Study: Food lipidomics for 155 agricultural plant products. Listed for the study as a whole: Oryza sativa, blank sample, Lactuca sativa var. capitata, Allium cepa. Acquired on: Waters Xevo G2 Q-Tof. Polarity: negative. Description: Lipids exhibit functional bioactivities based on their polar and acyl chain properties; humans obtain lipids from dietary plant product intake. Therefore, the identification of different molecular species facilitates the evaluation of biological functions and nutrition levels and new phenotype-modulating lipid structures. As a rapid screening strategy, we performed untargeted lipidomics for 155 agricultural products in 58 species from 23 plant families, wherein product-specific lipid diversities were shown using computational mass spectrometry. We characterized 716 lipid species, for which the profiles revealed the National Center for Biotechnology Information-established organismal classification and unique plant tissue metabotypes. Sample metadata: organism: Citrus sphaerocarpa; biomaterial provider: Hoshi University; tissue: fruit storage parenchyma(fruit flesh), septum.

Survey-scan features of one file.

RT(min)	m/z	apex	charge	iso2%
12.69	670.4571	2.2e2	-	-
12.69	734.4610	1.3e2	-	-
12.70	124.0517	2.1e2	-	-
12.70	109.0374	5.4e2	-	-
12.70	324.7133	2.8e2	-	-
12.71	696.4691	3.5e2	-	-
12.71	136.0553	1.0e2	-	-
12.71	197.8090	2.8e2	-	-
12.72	322.7165	4.8e2	-	-
12.72	134.0368	1.6e2	-	-
12.72	187.9371	2.4e2	-	-
12.73	320.7200	4.4e2	-	-
12.73	127.0523	1.6e2	-	-
12.73	669.4536	4.5e2	-	-
12.73	673.4839	3.7e2	-	-
12.74	696.4812	2.8e2	-	-
12.74	192.0260	2.5e2	-	-
12.75	144.8794	4.6e2	-	-
12.75	672.4806	3.2e2	-	-
12.75	199.9403	1.7e2	-	-
12.76	124.0515	1.9e2	-	-
12.76	261.8915	1.3e2	-	-
12.76	119.0228	1.1e2	-	-
12.77	106.0401	2.5e2	-	-
12.78	146.9670	4.0e2	-	-
12.78	324.7119	2.8e2	-	-
12.78	219.8428	3.5e2	-	-
12.78	134.0338	1.8e2	-	-
12.78	148.0525	1.6e2	-	-
12.78	102.9489	1.5e2	-	-
12.78	182.8327	1.0e2	-	-
12.79	697.4799	3.3e2	-	-
12.79	122.0323	1.3e2	-	-
12.80	693.4455	2.9e2	-	-
12.80	696.4509	3.3e2	-	-
12.81	107.0241	3.0e2	-	-
12.82	133.0142	5.8e2	-	-
12.82	1261.7607	1.1e2	-	-
12.83	112.0124	1.4e2	-	-
12.83	697.4582	2.7e2	-	-
12.84	133.0111	3.6e2	-	-
12.84	669.4485	2.9e2	-	-
12.84	100.9311	3.1e2	-	-
12.84	192.0171	2.1e2	-	-
12.85	158.9731	3.0e2	-	-
12.85	286.7519	1.5e2	-	-
12.86	187.9367	1.9e2	-	-
12.86	227.9356	1.4e2	-	-
12.86	224.8993	1.1e2	-	-
12.86	121.0397	1.7e2	-	-
12.87	120.0547	3.1e2	-	-
12.88	133.0121	4.5e2	-	-
12.88	673.4790	1.8e2	-	-
12.88	231.9314	1.6e2	-	-
12.88	192.0213	2.7e2	-	-
12.88	134.0382	1.5e2	-	-
12.88	299.1999	1.4e2	-	-
12.88	167.8795	1.2e2	-	-
12.89	173.0101	2.6e2	-	-
12.89	219.8445	1.4e2	-	-
12.89	107.0235	1.4e2	-	-
12.90	106.0434	1.3e2	-	-
12.90	142.8862	1.2e2	-	-
12.91	489.8772	2.6e2	-	-
12.91	697.4873	2.1e2	-	-
12.92	322.7155	5.7e2	-	-
12.92	671.4607	5.8e2	-	-
12.92	137.0077	1.6e2	-	-
12.93	199.9369	2.3e2	-	-
12.93	182.8380	2.2e2	-	-
12.93	119.0263	1.3e2	-	-
12.93	331.9585	1.1e2	-	-
12.94	420.9918	1.9e2	-	-
12.94	324.7111	2.5e2	-	-
12.94	279.9086	2.1e2	-	-
12.94	696.4625	2.1e2	-	-
12.95	199.9406	4.0e2	-	-
12.96	279.9028	4.3e2	-	-
12.96	148.0498	1.5e2	-	-
12.96	115.0042	3.7e2	-	-
12.96	187.9427	2.8e2	-	-
12.96	129.0213	1.6e2	-	-
12.97	697.4724	1.5e2	-	-
12.97	322.7118	5.0e2	-	-
12.97	130.0382	2.6e2	-	-
12.97	174.9547	2.3e2	-	-
12.98	144.8831	3.2e2	-	-
12.98	199.9356	2.2e2	-	-
12.98	142.8814	3.3e2	-	-
12.99	155.9501	2.7e2	-	-
12.99	695.4765	1.7e2	-	-
12.99	192.0220	3.8e2	-	-
13.00	324.7184	1.9e2	-	-
13.01	199.9449	2.3e2	-	-
13.01	155.9544	2.1e2	-	-
13.02	121.0403	1.8e2	-	-
13.02	322.7200	3.8e2	-	-
13.02	221.8459	1.9e2	-	-
13.02	193.0246	1.8e2	-	-
13.03	174.9554	3.2e2	-	-
13.03	130.9629	1.3e2	-	-
13.04	182.8385	2.2e2	-	-
13.05	173.0089	2.4e2	-	-
13.05	142.8832	3.9e2	-	-
13.05	199.9381	4.3e2	-	-
13.05	320.7140	3.6e2	-	-
13.05	137.0093	3.3e2	-	-
13.06	174.9563	3.1e2	-	-
13.06	192.0231	4.7e2	-	-
13.08	130.9663	2.3e2	-	-
13.08	155.9497	5.7e2	-	-
13.08	420.9885	4.5e2	-	-
13.09	109.0396	6.0e2	-	-
13.10	695.4629	2.3e2	-	-
13.10	671.4615	1.6e2	-	-
13.10	129.0174	1.1e2	-	-
13.11	144.8791	2.0e2	-	-
13.12	121.0410	2.2e2	-	-
13.13	133.0120	2.8e2	-	-
13.13	144.8827	2.3e2	-	-
13.13	142.8802	1.6e2	-	-
13.13	112.0127	3.0e2	-	-
13.13	174.9546	2.6e2	-	-
13.15	174.9579	3.7e2	-	-
13.15	173.0073	3.5e2	-	-
13.15	130.9665	1.6e2	-	-
13.16	106.0398	3.0e2	-	-
13.16	219.8437	1.5e2	-	-
13.16	199.9398	3.1e2	-	-
13.16	420.9913	2.9e2	-	-
13.17	109.0405	4.4e2	-	-
13.17	133.0154	3.9e2	-	-
13.19	173.0021	2.8e2	-	-
13.19	147.9387	1.6e2	-	-
13.19	200.9453	1.4e2	-	-
13.20	169.8786	1.5e2	-	-
13.20	192.0164	4.8e2	-	-
13.20	144.8810	1.8e2	-	-
13.20	130.9667	1.3e2	-	-
13.20	303.9907	1.2e2	-	-
13.20	187.9434	1.2e2	-	-
13.21	488.8750	1.6e2	-	-
13.21	193.0252	1.6e2	-	-
13.22	489.8761	2.4e2	-	-
13.22	279.9079	2.7e2	-	-
13.22	142.8795	1.9e2	-	-
13.22	134.0392	1.2e2	-	-
13.23	199.9428	4.0e2	-	-
13.23	133.0148	3.4e2	-	-
13.23	421.0038	1.6e2	-	-
13.23	400.8879	1.3e2	-	-
13.24	324.7107	1.6e2	-	-
13.24	174.9562	2.8e2	-	-
13.25	129.0219	3.4e2	-	-
13.25	133.0122	2.9e2	-	-
13.25	458.9396	1.3e2	-	-
13.25	134.8672	1.2e2	-	-
13.26	137.0090	2.2e2	-	-
13.27	144.8834	3.0e2	-	-
13.27	112.0097	2.2e2	-	-
13.27	106.0401	1.7e2	-	-
13.27	107.0254	1.3e2	-	-
13.27	199.9391	4.2e2	-	-
13.28	133.0147	4.2e2	-	-
13.28	341.9003	2.2e2	-	-
13.28	457.9499	3.1e2	-	-
13.29	420.9886	1.8e2	-	-
13.29	192.0221	5.7e2	-	-
13.30	137.0112	2.0e2	-	-
13.31	109.0382	3.2e2	-	-
13.31	695.4696	1.2e2	-	-
13.32	318.7180	1.3e2	-	-
13.32	435.9613	3.9e2	-	-
13.32	142.8809	2.4e2	-	-
13.33	420.9939	2.2e2	-	-
13.33	702.8673	1.1e2	-	-
13.33	144.8811	3.5e2	-	-
13.34	173.0098	4.0e2	-	-
13.35	182.8365	1.7e2	-	-
13.37	489.8801	1.8e2	-	-
13.38	102.9490	1.5e2	-	-
13.39	320.7133	4.5e2	-	-
13.39	121.0334	3.0e2	-	-
13.39	193.0270	1.4e2	-	-
13.40	322.7139	4.8e2	-	-
13.40	318.7234	1.1e2	-	-
13.41	420.9916	1.5e2	-	-
13.41	142.0417	1.1e2	-	-
13.41	435.9586	2.2e2	-	-
13.42	488.8734	2.6e2	-	-
13.42	436.9723	1.9e2	-	-
13.42	457.9445	1.8e2	-	-
13.43	279.9066	4.2e2	-	-
13.43	136.0521	1.7e2	-	-
13.43	137.0099	1.6e2	-	-
13.44	320.7196	3.9e2	-	-
13.44	134.8666	2.9e2	-	-
13.45	155.9546	2.8e2	-	-
13.45	489.8750	1.6e2	-	-
13.45	147.9392	1.4e2	-	-
13.46	671.4628	1.2e2	-	-
13.46	112.0131	3.2e2	-	-
13.48	199.9416	3.4e2	-	-
13.48	132.8673	3.0e2	-	-
13.48	134.0343	2.5e2	-	-
13.48	235.9158	1.7e2	-	-
13.48	320.7166	4.9e2	-	-
13.48	144.8785	1.7e2	-	-
13.50	114.9983	2.0e2	-	-
13.50	146.0332	1.0e2	-	-
13.50	435.9624	2.8e2	-	-
13.50	109.0431	4.7e2	-	-
13.50	322.7181	4.1e2	-	-
13.50	488.8751	2.0e2	-	-
13.50	318.7173	1.8e2	-	-
13.50	100.9352	1.6e2	-	-
13.51	178.9744	1.1e2	-	-
13.51	123.0575	2.2e2	-	-
13.51	420.9910	2.0e2	-	-
13.52	121.0353	1.9e2	-	-
13.52	407.0115	1.8e2	-	-
13.52	320.7153	4.4e2	-	-
13.53	134.8676	5.7e2	-	-
13.53	155.9511	3.6e2	-	-
13.53	130.9636	1.7e2	-	-
13.54	174.9554	1.3e2	-	-
13.54	133.0157	3.5e2	-	-
13.55	129.0202	2.0e2	-	-
13.55	137.0092	1.9e2	-	-
13.57	109.0427	3.2e2	-	-
13.57	130.0398	1.9e2	-	-
13.58	132.8694	4.2e2	-	-
13.59	320.7088	3.8e2	-	-
13.60	173.0098	4.1e2	-	-
13.60	199.9424	2.6e2	-	-
13.60	192.0214	3.9e2	-	-
13.61	180.9232	1.5e2	-	-
13.61	510.8505	1.9e2	-	-
13.61	405.0292	1.8e2	-	-
13.61	119.0257	1.6e2	-	-
13.62	142.8840	1.3e2	-	-
13.62	174.9577	1.1e2	-	-
13.62	318.7239	3.6e2	-	-
13.63	488.8635	2.7e2	-	-
13.63	144.8800	1.5e2	-	-
13.63	147.9395	1.5e2	-	-
13.64	155.9563	2.3e2	-	-
13.64	134.0353	2.9e2	-	-
13.64	324.7146	1.7e2	-	-
13.64	142.8827	1.6e2	-	-
13.65	129.0154	2.0e2	-	-
13.65	120.0575	1.6e2	-	-
13.65	206.9688	2.2e2	-	-
13.66	322.7165	3.6e2	-	-
13.67	199.9433	4.4e2	-	-
13.67	112.0152	1.6e2	-	-
13.68	144.8819	2.5e2	-	-
13.68	192.0232	4.7e2	-	-
13.68	146.0392	1.6e2	-	-
13.69	279.9075	2.6e2	-	-
13.70	100.9327	1.4e2	-	-
13.70	235.9249	1.2e2	-	-
13.71	155.9489	3.2e2	-	-
13.71	129.0181	1.5e2	-	-
13.71	473.9137	1.1e2	-	-
13.71	173.0087	4.6e2	-	-
13.71	586.8379	1.0e2	-	-
13.71	107.0270	1.8e2	-	-
13.71	289.9429	1.6e2	-	-
13.73	142.8839	3.6e2	-	-
13.73	489.8795	1.4e2	-	-
13.73	133.0148	1.9e2	-	-
13.74	193.0256	2.3e2	-	-
13.74	102.9519	1.1e2	-	-
13.74	436.9697	1.6e2	-	-
13.75	180.9251	1.6e2	-	-
13.76	322.7196	3.4e2	-	-
13.76	187.9383	1.7e2	-	-
13.76	129.0214	1.7e2	-	-
13.76	112.0135	1.6e2	-	-
13.76	134.0395	1.2e2	-	-
13.77	474.9081	1.2e2	-	-
13.77	123.0578	1.1e2	-	-
13.77	489.8773	3.2e2	-	-
13.78	173.0092	2.8e2	-	-
13.78	137.0117	1.4e2	-	-
13.78	109.0417	4.5e2	-	-
13.78	134.8628	3.4e2	-	-
13.79	155.9533	3.7e2	-	-
13.79	199.9422	2.8e2	-	-
13.79	235.9172	1.5e2	-	-
13.80	192.0258	4.9e2	-	-
13.80	276.7351	1.9e2	-	-
13.81	192.0231	4.9e2	-	-
13.81	488.8727	1.6e2	-	-
13.82	132.8696	3.4e2	-	-
13.83	322.7157	4.2e2	-	-
13.83	136.8630	1.8e2	-	-
13.83	123.0546	1.7e2	-	-
13.83	107.0246	1.5e2	-	-
13.84	142.8809	4.5e2	-	-
13.84	457.9382	1.8e2	-	-
13.84	511.8632	1.1e2	-	-
13.85	106.0420	2.7e2	-	-
13.86	279.9092	2.9e2	-	-
13.87	129.0189	3.1e2	-	-
13.87	121.0428	1.7e2	-	-
13.87	474.9122	1.0e2	-	-
13.87	173.0057	4.0e2	-	-
13.87	279.9148	2.9e2	-	-
13.88	199.9382	3.1e2	-	-
13.88	155.9519	3.1e2	-	-
13.88	134.8643	2.5e2	-	-
13.88	322.7140	3.8e2	-	-
13.88	182.8402	1.9e2	-	-
13.89	134.0353	2.0e2	-	-
13.90	133.0143	3.4e2	-	-
13.90	147.9388	1.9e2	-	-
13.90	132.8709	2.8e2	-	-
13.90	174.9562	1.1e2	-	-
13.90	109.0357	2.6e2	-	-
13.90	510.8614	1.4e2	-	-
13.90	142.8846	1.2e2	-	-
13.91	206.9752	1.2e2	-	-
13.92	320.7194	2.5e2	-	-
13.92	324.7172	3.6e2	-	-
13.93	436.9621	2.7e2	-	-
13.93	134.0393	2.3e2	-	-
13.96	134.0339	2.1e2	-	-
13.96	142.8810	3.2e2	-	-
13.97	121.0418	2.7e2	-	-
13.97	173.0105	2.6e2	-	-
13.97	435.9573	2.5e2	-	-
13.98	130.0410	3.1e2	-	-
13.98	324.7083	1.9e2	-	-
13.98	322.7157	4.6e2	-	-
13.98	133.0157	1.5e2	-	-
13.99	107.0217	9.9e1	-	-
13.99	281.9057	1.7e2	-	-
14.00	199.9420	3.6e2	-	-
14.00	112.0079	1.7e2	-	-
14.00	136.8586	9.9e1	-	-
14.00	134.8579	1.1e2	-	-
14.02	132.8657	3.2e2	-	-
14.02	279.9031	2.8e2	-	-
14.03	109.0399	4.0e2	-	-
14.03	180.9208	1.7e2	-	-
14.03	219.8422	1.1e2	-	-
14.03	129.0215	1.1e2	-	-
14.03	148.0503	1.9e2	-	-
14.03	123.0563	1.8e2	-	-
14.03	219.8485	1.6e2	-	-
14.03	147.9422	1.2e2	-	-
14.04	133.0121	2.0e2	-	-
14.05	320.7183	4.4e2	-	-
14.05	192.0238	2.5e2	-	-
14.05	457.9503	1.8e2	-	-
14.06	112.0110	1.2e2	-	-
14.06	587.8493	1.2e2	-	-
14.07	320.7133	5.0e2	-	-
14.07	278.7338	1.1e2	-	-
14.07	134.0355	1.3e2	-	-
14.08	174.9553	2.0e2	-	-
14.08	155.9535	2.5e2	-	-
14.08	322.7111	4.5e2	-	-
14.08	144.8821	3.0e2	-	-
14.08	435.9602	2.2e2	-	-
14.10	132.8691	2.0e2	-	-
14.11	109.0400	4.8e2	-	-
14.11	279.9039	3.8e2	-	-
14.11	147.9393	2.0e2	-	-
14.11	133.0156	1.7e2	-	-
14.11	136.8631	1.5e2	-	-
14.12	134.8622	4.5e2	-	-
14.12	206.9765	2.7e2	-	-
14.12	180.9221	1.2e2	-	-
14.13	132.8663	2.8e2	-	-
14.13	155.9503	2.8e2	-	-
14.14	173.0036	1.4e2	-	-
14.15	107.0240	1.2e2	-	-
14.15	148.0535	1.7e2	-	-
14.16	320.7143	4.2e2	-	-
14.16	279.9068	2.7e2	-	-
14.16	235.9187	2.0e2	-	-
14.17	173.0083	2.1e2	-	-
14.17	100.9315	1.7e2	-	-
14.17	489.8842	1.4e2	-	-
14.18	192.0249	4.4e2	-	-
14.18	133.0178	1.4e2	-	-
14.19	134.8662	2.5e2	-	-
14.19	219.8415	2.4e2	-	-
14.20	107.0222	2.9e2	-	-
14.21	281.9079	1.3e2	-	-
14.22	132.8687	3.0e2	-	-
14.22	435.9615	2.2e2	-	-
14.22	144.8794	1.5e2	-	-
14.22	318.7195	2.0e2	-	-
14.24	142.8809	2.4e2	-	-
14.24	322.7162	3.6e2	-	-
14.24	182.9198	1.4e2	-	-
